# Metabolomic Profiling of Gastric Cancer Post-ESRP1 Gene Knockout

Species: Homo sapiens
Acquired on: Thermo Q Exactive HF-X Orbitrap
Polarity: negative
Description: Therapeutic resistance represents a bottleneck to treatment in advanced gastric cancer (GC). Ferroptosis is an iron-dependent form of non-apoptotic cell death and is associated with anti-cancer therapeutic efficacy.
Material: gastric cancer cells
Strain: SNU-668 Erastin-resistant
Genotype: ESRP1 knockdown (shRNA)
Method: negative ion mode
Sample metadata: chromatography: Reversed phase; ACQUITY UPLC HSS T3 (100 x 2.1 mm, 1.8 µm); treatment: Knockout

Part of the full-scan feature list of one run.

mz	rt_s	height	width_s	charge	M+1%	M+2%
134.8639	1	3.3e6	1	-	-	-
196.8938	1	2.2e6	1	-	-	-
324.8344	1	2.2e6	1	-	-	-
136.8622	1	1.5e6	1	-	-	-
296.8394	1	1.4e6	1	-	-	-
307.8557	1	1.4e6	1	-	-	-
105.9348	1	1.3e6	1	-	-	-
252.8293	1	1.3e6	1	-	-	-
104.9270	1	1.0e6	1	-	-	-
106.9427	1	9.1e5	1	-	-	-
300.8316	1	3.4e6	1	-	-	-
334.8632	1	3.4e6	1	-	-	-
338.8585	1	3.0e6	1	-	-	-
306.8683	1	2.7e6	1	-	-	-
231.9313	1	2.3e6	2	-	-	-
207.9181	1	2.3e6	1	-	-	-
290.8030	1	1.8e6	1	-	-	-
310.8647	1	1.6e6	1	-	-	-
144.9424	1	1.5e6	1	-	-	-
335.8614	1	1.5e6	1	-	-	-
450.8384	1	1.1e6	1	-	-	-
87.9242	1	9.7e5	1	-	-	-
240.9105	1	8.2e5	2	-	-	-
325.8325	1	7.6e5	1	-	-	-
320.7948	1	7.4e5	1	-	-	-
119.9141	1	6.3e5	1	-	-	-
442.8074	1	4.5e5	2	-	-	-
288.8062	1	2.8e6	1	-	-	-
199.8863	1	1.4e6	1	-	-	-
224.9083	1	6.3e5	1	-	-	-
308.7692	1	2.9e6	2	1	7	34
430.7808	1	3.8e5	2	-	-	-
130.0863	2	1.4e6	3	1	9	-
214.8795	2	1.3e6	1	-	-	-
158.8459	2	1.7e6	2	-	-	-
166.8322	2	8.6e5	2	-	-	-
296.7433	2	6.9e5	1	-	-	-
185.8649	2	6.5e5	1	-	-	-
162.7998	2	3.2e5	2	-	-	-
215.8680	3	3.1e6	23	-	-	-
217.8651	3	2.0e6	23	-	-	-
157.8621	3	1.8e6	23	-	-	-
159.8592	3	1.3e6	15	-	-	-
187.8729	3	1.3e6	23	-	-	-
118.9258	3	9.6e5	2	-	-	-
189.8699	3	8.9e5	23	-	-	-
203.8438	3	8.0e5	23	-	-	-
221.8513	3	8.0e5	22	-	-	-
161.8490	3	5.5e5	6	-	-	-
211.8304	3	4.8e5	12	-	-	-
163.8460	3	4.5e5	12	-	-	-
127.8693	3	3.3e5	23	-	-	-
193.8149	4	2.1e6	22	-	-	-
125.8721	4	5.4e5	18	-	-	-
265.8508	4	3.5e5	12	-	-	-
96.9685	5	1.3e6	3	-	-	-
290.8535	5	4.4e5	5	-	-	-
194.9052	5	3.9e5	6	-	-	-
184.9152	5	3.5e5	7	-	-	-
182.8998	5	3.2e5	6	-	-	-
174.9255	5	3.0e5	7	-	-	-
201.8014	5	3.8e6	22	-	-	-
153.8677	5	2.1e6	7	-	-	-
173.9254	5	2.0e6	8	-	-	-
144.9225	5	1.5e6	8	-	-	-
155.8646	5	1.5e6	6	-	-	-
136.8907	5	7.3e5	8	-	-	-
119.9065	5	4.7e5	8	-	-	-
217.8535	5	3.7e5	5	-	-	-
163.8965	5	3.5e6	8	-	-	-
99.9247	5	1.8e6	4	-	-	-
216.8532	5	1.7e6	5	-	-	-
220.8796	5	9.8e5	7	-	-	-
132.9224	5	8.4e5	7	-	-	-
222.8768	5	4.5e5	7	1	26	-
203.7985	5	3.9e5	14	-	-	-
208.8246	5	3.2e5	5	-	-	-
241.7930	5	3.1e5	7	-	-	-
295.7359	5	3.1e5	4	-	-	-
134.8936	6	2.4e6	8	-	-	-
158.9745	6	1.4e6	5	-	-	-
165.8936	6	1.2e6	7	-	-	-
100.9325	6	1.1e6	8	-	-	-
174.8863	6	7.3e5	7	-	-	-
164.8968	6	4.4e5	7	-	-	-
297.7330	6	3.8e5	4	-	-	-
174.8738	6	3.6e5	6	-	-	-
256.8460	6	3.3e5	5	-	-	-
114.9330	6	3.1e6	7	-	-	-
225.8969	6	8.5e5	23	-	-	-
261.8508	6	3.9e5	5	-	-	-
135.8938	7	3.1e5	7	-	-	-
230.9085	7	1.1e6	8	1	27	-
210.8507	7	3.9e5	8	-	-	-
439.6834	7	5.6e5	14	-	-	-
443.6775	7	3.5e5	9	-	-	-
118.9259	8	1.6e6	4	-	-	-
96.9685	8	1.2e6	4	-	-	-
197.9018	8	9.2e5	22	-	-	-
116.9333	8	3.2e5	2	-	-	-
207.9306	8	2.1e6	21	1	4	-
235.9257	8	1.2e6	21	-	-	-
441.6804	8	5.4e5	16	-	-	-
120.9538	8	6.9e5	14	-	-	-
90.9869	9	6.7e5	3	-	-	-
116.9504	9	6.1e5	1	-	-	-
116.9029	9	5.0e5	2	-	-	-
91.0190	10	6.9e5	5	-	-	-
197.8590	10	3.4e5	6	-	-	-
185.8741	10	3.0e5	22	-	-	-
130.0864	10	1.2e6	12	-	-	-
116.9043	10	4.7e5	2	-	-	-
80.9738	10	1.5e6	6	-	-	-
227.8940	11	3.0e5	22	-	-	-
89.0386	11	2.9e5	5	-	-	-
104.9528	11	5.3e5	14	-	-	-
98.9548	11	4.0e5	21	-	-	-
116.9052	12	3.7e5	2	-	-	-
80.9738	12	1.4e6	2	-	-	-
96.9685	12	1.1e6	2	-	-	-
102.9557	12	1.4e6	12	-	-	-
92.9269	12	1.2e6	12	-	-	-
93.0068	14	4.5e5	19	-	-	-
102.9557	14	1.4e6	2	-	-	-
80.9738	15	1.4e6	2	-	-	-
117.9276	16	2.0e6	2	-	-	-
96.9685	16	1.1e6	6	-	-	-
102.9557	16	1.4e6	2	-	-	-
154.8976	17	4.3e5	16	-	-	-
155.9102	17	3.1e5	14	-	-	-
164.9265	17	1.1e6	21	-	-	-
92.9269	17	1.4e6	4	-	-	-
174.9553	18	1.9e6	22	-	-	-
94.9240	18	9.7e5	13	-	-	-
82.9708	18	6.0e5	4	-	-	-
80.9738	19	1.4e6	3	-	-	-
117.9276	19	1.9e6	7	-	-	-
119.9459	19	3.5e5	15	-	-	-
166.9235	20	3.5e5	18	-	-	-
80.9738	21	1.4e6	5	-	-	-
118.9259	21	4.8e5	2	-	-	-
130.8882	22	7.8e5	18	-	-	-
223.8483	22	6.9e5	22	-	-	-
128.8911	22	6.9e5	18	1	16	-
82.9708	22	6.0e5	4	-	-	-
118.9259	22	5.5e5	2	-	-	-
197.8598	22	3.1e5	2	-	-	-
288.9364	23	3.6e5	3	-	-	-
132.8854	23	3.0e5	16	-	-	-
255.8220	23	1.5e6	22	-	-	-
142.9143	23	8.0e5	3	-	-	-
152.9435	23	6.8e5	3	-	-	-
244.8694	23	5.7e5	2	-	-	-
242.8723	23	4.1e5	2	-	-	-
220.8796	23	4.0e5	2	1	25	-
265.8771	23	3.7e5	2	-	-	-
304.9086	23	3.6e5	2	-	-	-
197.7568	23	3.3e5	2	-	-	-
257.8190	23	1.5e6	6	-	-	-
110.9250	23	9.4e5	2	-	-	-
376.9100	23	9.3e5	1	1	42	78
230.9085	23	7.6e5	2	1	26	13
275.9059	23	5.4e5	2	-	-	-
165.9391	23	5.4e5	3	-	-	-
259.8160	23	4.9e5	22	-	-	-
164.9341	23	4.9e5	2	1	14	-
219.8450	23	4.0e5	22	-	-	-
368.8780	23	3.8e5	1	-	-	-
366.8811	23	3.4e5	2	-	-	-
130.9826	24	3.7e6	2	1	3	-
252.9011	24	3.4e6	2	1	23	84
149.9496	24	2.0e6	2	1	9	32
386.9389	24	1.8e6	1	-	-	-
120.9538	24	1.7e6	3	1	11	44
155.8646	24	1.1e6	2	-	-	-
256.8956	24	1.0e6	2	1	21	11
175.9680	24	1.0e6	3	1	12	15
387.9400	24	8.7e5	1	-	-	-
234.9348	24	8.5e5	2	1	25	70
388.9360	24	7.7e5	1	-	-	-
266.9246	24	7.4e5	2	-	-	-
279.9202	24	6.9e5	2	-	-	-
112.9221	24	6.7e5	2	-	-	-
281.9173	24	4.6e5	2	-	-	-
104.9588	24	3.7e5	2	-	-	-
181.8381	24	3.5e5	2	-	-	-
224.9060	24	3.2e5	2	-	-	-
170.8325	24	3.3e6	1	-	-	-
168.8355	24	1.9e6	1	-	-	-
172.8293	24	1.7e6	1	-	-	-
289.9489	24	1.1e6	2	1	23	28
244.9637	24	1.0e6	2	1	23	39
330.9174	24	7.9e5	1	1	20	56
174.8281	24	6.4e5	1	-	-	-
93.0068	24	4.3e5	5	-	-	-
206.9079	24	3.9e5	3	-	-	-
92.9588	24	3.4e5	2	-	-	-
426.9316	24	3.4e5	1	-	-	-
216.9367	24	2.9e6	1	1	12	42
284.9245	24	2.1e6	2	-	-	-
